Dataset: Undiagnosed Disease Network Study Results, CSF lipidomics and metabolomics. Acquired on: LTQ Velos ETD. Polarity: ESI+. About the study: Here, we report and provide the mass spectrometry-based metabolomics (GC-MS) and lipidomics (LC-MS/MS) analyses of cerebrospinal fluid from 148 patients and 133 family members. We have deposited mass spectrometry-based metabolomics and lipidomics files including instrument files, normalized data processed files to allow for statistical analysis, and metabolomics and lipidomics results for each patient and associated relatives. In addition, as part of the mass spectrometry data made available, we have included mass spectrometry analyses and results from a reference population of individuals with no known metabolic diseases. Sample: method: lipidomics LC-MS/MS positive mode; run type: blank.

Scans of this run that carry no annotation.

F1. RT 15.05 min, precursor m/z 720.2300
mass <- c(357.117, 358.107, 359.089, 373.149, 375.136, 429.200, 430.240, 431.063, 432.064, 433.150, 446.208, 447.133, 448.192, 449.107, 655.173, 669.339, 670.351, 671.151, 685.205)
rel <- c(6, 5, 4, 11, 4, 5, 5, 24, 15, 21, 6, 16, 12, 13, 10, 4, 21, 100, 46)

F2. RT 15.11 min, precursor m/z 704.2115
mass <- c(149.045, 207.033, 223.064, 225.044, 267.000, 281.052, 285.011, 299.063, 341.019, 355.071, 359.030, 371.103, 429.090)
rel <- c(6, 5, 33, 12, 15, 31, 24, 18, 26, 100, 17, 5, 7)

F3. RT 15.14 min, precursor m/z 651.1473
mass <- c(146.046, 147.066, 149.046, 167.057, 207.035, 218.963, 221.085, 225.043, 239.097, 267.000, 281.053, 285.010, 299.062, 341.019, 355.073, 359.030, 400.986, 418.997, 421.484, 428.415, 433.832, 475.006, 485.489, 528.084, 542.186, 593.469)
rel <- c(5, 24, 71, 8, 10, 5, 100, 25, 27, 10, 25, 18, 10, 41, 27, 21, 60, 13, 5, 5, 6, 27, 6, 5, 6, 6)

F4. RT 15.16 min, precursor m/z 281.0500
mass <- c(123.054, 135.154, 151.056, 169.209, 179.169, 181.172, 193.133, 205.192, 206.138, 207.054, 221.150, 223.132, 235.203, 239.155, 245.268, 263.126, 264.206)
rel <- c(10, 4, 5, 8, 4, 6, 9, 8, 6, 24, 26, 11, 16, 6, 9, 100, 9)

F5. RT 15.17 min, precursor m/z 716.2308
mass <- c(149.045, 221.085, 223.065, 225.044, 237.080, 267.000, 281.052, 285.011, 299.062, 341.019, 355.071, 359.030, 371.102, 429.089)
rel <- c(10, 6, 14, 8, 59, 13, 26, 18, 18, 49, 100, 30, 4, 14)

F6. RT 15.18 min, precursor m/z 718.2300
mass <- c(297.121, 355.194, 357.077, 371.078, 372.065, 373.216, 429.109, 430.100, 431.104, 445.125, 446.164, 447.121, 653.166, 668.166, 669.186, 683.267)
rel <- c(6, 5, 8, 6, 4, 8, 15, 12, 31, 12, 8, 27, 9, 14, 100, 42)

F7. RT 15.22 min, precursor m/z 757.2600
mass <- c(253.051, 325.169, 395.228, 425.251, 441.210, 469.207, 513.247, 535.261, 567.216, 569.347, 572.329, 597.257, 599.489, 626.452, 627.398, 656.239, 659.285, 669.125, 669.820, 671.149, 672.201, 673.042, 682.611, 683.572, 693.968, 695.947, 697.229, 698.473, 699.488, 712.849, 713.947, 721.053, 725.551, 738.957, 739.998, 748.494)
rel <- c(12, 10, 12, 17, 15, 12, 20, 20, 11, 18, 13, 10, 11, 16, 10, 18, 13, 28, 13, 23, 49, 27, 10, 22, 11, 11, 100, 37, 66, 40, 20, 22, 11, 53, 48, 22)

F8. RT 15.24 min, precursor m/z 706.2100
mass <- c(110.084, 122.099, 149.046, 149.058, 195.968, 202.146, 207.033, 223.064, 224.066, 225.045, 251.241, 256.933, 266.999, 268.999, 281.052, 282.053, 283.051, 285.010, 286.010, 287.007, 299.061, 300.060, 301.060, 341.019, 343.016, 348.706, 355.071, 355.978, 356.071, 357.069, 359.028, 361.028, 376.742, 441.484, 656.725, 696.596)
rel <- c(6, 7, 12, 6, 7, 6, 11, 51, 11, 27, 6, 6, 12, 12, 40, 17, 23, 39, 9, 27, 14, 7, 17, 22, 28, 6, 83, 6, 48, 100, 22, 20, 6, 6, 6, 8)

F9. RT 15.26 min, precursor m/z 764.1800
mass <- c(657.100, 713.145, 729.027, 745.395, 747.005)
rel <- c(20, 7, 12, 5, 100)

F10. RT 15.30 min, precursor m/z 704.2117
mass <- c(133.087, 149.046, 223.065, 225.044, 256.965, 266.999, 281.053, 285.010, 299.063, 341.019, 355.071, 359.029, 429.092)
rel <- c(11, 7, 31, 11, 8, 17, 33, 31, 18, 29, 100, 19, 7)

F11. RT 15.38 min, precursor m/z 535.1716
mass <- c(221.198, 281.074, 385.987, 406.255, 421.325, 447.329, 450.964, 451.777, 462.419, 473.183, 476.069, 478.274, 492.432, 500.354, 501.344, 503.082, 517.563, 518.450, 519.249, 526.799, 527.569)
rel <- c(8, 23, 6, 5, 6, 10, 9, 6, 6, 6, 31, 18, 10, 8, 5, 29, 18, 68, 100, 9, 29)

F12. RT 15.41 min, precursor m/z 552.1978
mass <- c(336.320, 349.234, 363.211, 408.300, 418.426, 419.330, 437.924, 449.223, 453.063, 464.303, 467.200, 470.331, 478.285, 481.390, 489.169, 492.384, 494.269, 495.286, 496.220, 507.367, 508.222, 509.079, 516.265, 517.272, 533.291, 534.357, 535.369, 543.810)
rel <- c(5, 8, 4, 6, 4, 4, 4, 5, 4, 5, 23, 49, 4, 6, 8, 17, 17, 4, 4, 6, 11, 5, 9, 12, 12, 40, 100, 8)

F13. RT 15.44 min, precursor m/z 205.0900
mass <- c(121.101, 140.143, 147.004, 155.891, 159.117, 163.111, 164.921, 172.151, 177.125, 178.961, 205.087)
rel <- c(8, 5, 9, 4, 15, 17, 8, 5, 5, 7, 100)

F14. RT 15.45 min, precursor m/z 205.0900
mass <- c(121.145, 131.067, 141.141, 146.936, 149.114, 159.137, 164.036, 177.165, 187.101, 188.237)
rel <- c(8, 5, 5, 13, 100, 5, 17, 41, 40, 13)

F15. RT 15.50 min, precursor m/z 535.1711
mass <- c(186.216, 210.857, 237.086, 239.237, 273.183, 277.107, 361.111, 363.214, 385.262, 405.337, 409.303, 415.080, 419.269, 421.252, 446.929, 449.281, 450.110, 451.015, 453.145, 459.279, 460.313, 461.283, 473.434, 475.166, 475.942, 477.194, 479.266, 489.413, 491.124, 493.216, 499.319, 516.747, 517.436, 518.165, 526.985, 535.177)
rel <- c(3, 2, 6, 3, 2, 3, 4, 3, 4, 5, 2, 2, 4, 2, 6, 3, 8, 3, 8, 5, 2, 6, 2, 19, 4, 20, 2, 3, 7, 2, 9, 12, 22, 10, 35, 100)

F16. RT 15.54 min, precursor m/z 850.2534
mass <- c(149.045, 221.085, 223.064, 225.043, 267.000, 281.052, 285.011, 299.063, 341.018, 355.071, 359.029, 371.102, 429.090)
rel <- c(14, 6, 19, 10, 19, 35, 32, 22, 42, 100, 28, 6, 10)

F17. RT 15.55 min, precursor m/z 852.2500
mass <- c(121.951, 133.095, 149.044, 177.990, 207.032, 221.087, 223.065, 225.045, 267.001, 268.998, 281.052, 282.054, 283.049, 285.010, 286.010, 287.008, 299.062, 324.981, 341.019, 342.021, 343.017, 355.071, 356.072, 357.069, 359.030, 361.025, 362.927, 429.087, 431.086, 451.204, 486.182, 501.333, 574.615, 601.720, 680.013, 746.584)
rel <- c(5, 6, 16, 5, 8, 8, 20, 17, 23, 8, 37, 15, 11, 41, 10, 10, 16, 8, 28, 16, 15, 100, 49, 62, 23, 9, 6, 7, 9, 7, 6, 7, 7, 6, 7, 7)

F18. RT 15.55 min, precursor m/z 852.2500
mass <- c(281.038, 355.093, 356.092, 357.076, 371.113, 373.125, 429.127, 431.108, 445.138, 446.166, 447.130, 503.162, 505.157, 579.182, 815.694, 817.171)
rel <- c(4, 16, 10, 12, 6, 5, 4, 5, 6, 5, 7, 4, 7, 5, 7, 100)

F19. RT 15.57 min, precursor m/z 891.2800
mass <- c(305.082, 309.322, 405.375, 444.919, 478.029, 497.080, 565.044, 578.017, 590.356, 591.485, 595.684, 597.722, 600.213, 635.027, 645.683, 659.395, 667.133, 687.762, 693.411, 707.421, 736.427, 757.313, 761.326, 771.671, 801.115, 803.292, 806.350, 809.127, 828.055, 830.292, 831.414, 833.509, 847.032, 859.509, 872.535, 873.516)
rel <- c(26, 30, 35, 100, 32, 38, 13, 39, 18, 22, 16, 15, 38, 32, 35, 70, 82, 56, 20, 53, 15, 33, 55, 36, 36, 51, 97, 41, 27, 12, 25, 36, 59, 30, 65, 53)

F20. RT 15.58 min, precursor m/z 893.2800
mass <- c(223.075, 337.096, 375.010, 429.343, 432.275, 447.236, 449.045, 467.340, 469.341, 485.457, 491.495, 523.065, 529.509, 541.037, 557.409, 578.202, 607.505, 631.196, 637.248, 654.358, 663.164, 679.348, 699.664, 738.260, 749.475, 763.353, 766.667, 811.103, 812.349, 816.210, 830.830, 834.927, 848.942, 862.785, 875.755, 876.802)
rel <- c(35, 10, 54, 32, 34, 10, 100, 46, 31, 12, 34, 50, 39, 33, 32, 20, 9, 18, 12, 38, 12, 33, 29, 11, 17, 52, 6, 11, 13, 31, 49, 15, 40, 18, 38, 23)

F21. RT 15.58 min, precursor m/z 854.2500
mass <- c(355.073, 356.064, 357.045, 358.133, 359.049, 372.082, 373.073, 431.209, 447.125, 448.188, 449.161, 505.145, 507.109, 580.114, 581.196, 817.677, 818.613, 819.252)
rel <- c(8, 7, 18, 6, 5, 4, 7, 5, 8, 5, 4, 6, 4, 5, 6, 9, 25, 100)

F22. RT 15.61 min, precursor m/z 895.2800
mass <- c(224.172, 340.954, 405.267, 449.408, 450.167, 451.012, 451.928, 525.521, 541.224, 542.274, 543.314, 545.566, 548.676, 558.194, 559.096, 603.558, 615.370, 621.154, 633.316, 681.828, 691.234, 694.523, 720.602, 730.121, 745.459, 783.284, 794.016, 809.641, 811.803, 818.205, 822.488, 835.640, 851.108, 859.847, 860.539, 877.280)
rel <- c(15, 57, 17, 85, 77, 34, 16, 16, 33, 49, 20, 16, 64, 46, 76, 23, 46, 40, 44, 15, 20, 15, 42, 20, 24, 18, 28, 100, 18, 20, 12, 54, 15, 53, 26, 89)

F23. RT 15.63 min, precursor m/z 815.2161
mass <- c(355.170, 369.100, 429.152, 442.762, 459.442, 493.984, 503.284, 553.384, 555.255, 561.101, 571.265, 577.510, 591.532, 609.638, 629.586, 631.353, 665.506, 667.344, 681.550, 682.281, 683.430, 685.631, 696.295, 723.354, 730.384, 733.416, 738.359, 741.429, 743.449, 746.934, 755.256, 757.395, 779.174, 796.717, 797.696, 798.725)
rel <- c(91, 18, 20, 19, 16, 26, 16, 26, 24, 20, 21, 20, 23, 16, 18, 23, 17, 21, 42, 30, 26, 17, 55, 29, 21, 17, 82, 26, 20, 19, 100, 63, 23, 71, 47, 23)

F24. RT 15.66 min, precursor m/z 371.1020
mass <- c(149.045, 267.000, 268.979, 281.052, 285.011, 299.064, 355.071)
rel <- c(4, 55, 6, 9, 100, 7, 82)

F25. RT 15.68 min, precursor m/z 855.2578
mass <- c(357.125, 821.122)
rel <- c(13, 100)

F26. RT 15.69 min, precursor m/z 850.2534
mass <- c(127.845, 149.045, 166.007, 223.065, 225.043, 267.000, 281.052, 285.011, 297.082, 299.062, 341.018, 355.071, 359.029, 361.305, 371.098, 371.698, 429.090, 452.900, 639.984, 652.267)
rel <- c(5, 8, 6, 13, 10, 14, 32, 28, 6, 17, 42, 100, 24, 5, 9, 6, 11, 6, 5, 5)

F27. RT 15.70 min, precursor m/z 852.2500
mass <- c(355.140, 356.129, 357.155, 371.083, 431.092, 445.122, 446.169, 447.189, 505.166, 579.216, 801.192, 815.602, 817.159)
rel <- c(13, 6, 10, 6, 6, 6, 5, 4, 5, 5, 4, 6, 100)

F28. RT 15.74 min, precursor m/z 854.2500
mass <- c(355.204, 356.097, 357.129, 358.125, 371.131, 372.163, 373.152, 447.104, 505.203, 579.250, 580.292, 817.603, 818.677, 819.364)
rel <- c(8, 9, 21, 6, 6, 4, 6, 8, 7, 5, 7, 9, 35, 100)

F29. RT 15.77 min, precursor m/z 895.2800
mass <- c(239.188, 265.114, 352.862, 359.179, 377.369, 401.206, 431.159, 432.499, 449.134, 450.095, 451.270, 463.670, 485.459, 541.320, 556.549, 571.153, 593.195, 605.169, 607.729, 612.421, 640.838, 667.257, 719.339, 723.365, 753.336, 765.533, 778.928, 810.020, 821.468, 823.287, 838.099, 851.129, 856.934, 859.750, 877.468, 879.141)
rel <- c(35, 58, 27, 37, 22, 25, 36, 43, 43, 54, 47, 40, 58, 63, 34, 73, 29, 53, 44, 87, 31, 74, 61, 44, 100, 100, 46, 37, 75, 51, 30, 90, 31, 27, 35, 55)

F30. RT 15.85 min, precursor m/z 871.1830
mass <- c(307.371, 395.303, 426.678, 451.421, 469.457, 485.315, 529.204, 545.319, 549.324, 601.697, 609.302, 623.694, 625.280, 639.471, 721.452, 725.327, 729.615, 735.701, 741.261, 756.411, 765.473, 770.127, 773.088, 775.385, 786.206, 787.047, 788.974, 808.189, 810.203, 811.385, 813.270, 827.135, 828.277, 833.173, 835.659, 853.731)
rel <- c(12, 14, 14, 12, 18, 12, 11, 11, 15, 13, 22, 12, 17, 14, 29, 23, 30, 13, 19, 13, 15, 15, 11, 13, 92, 25, 23, 15, 18, 100, 36, 50, 14, 12, 33, 50)
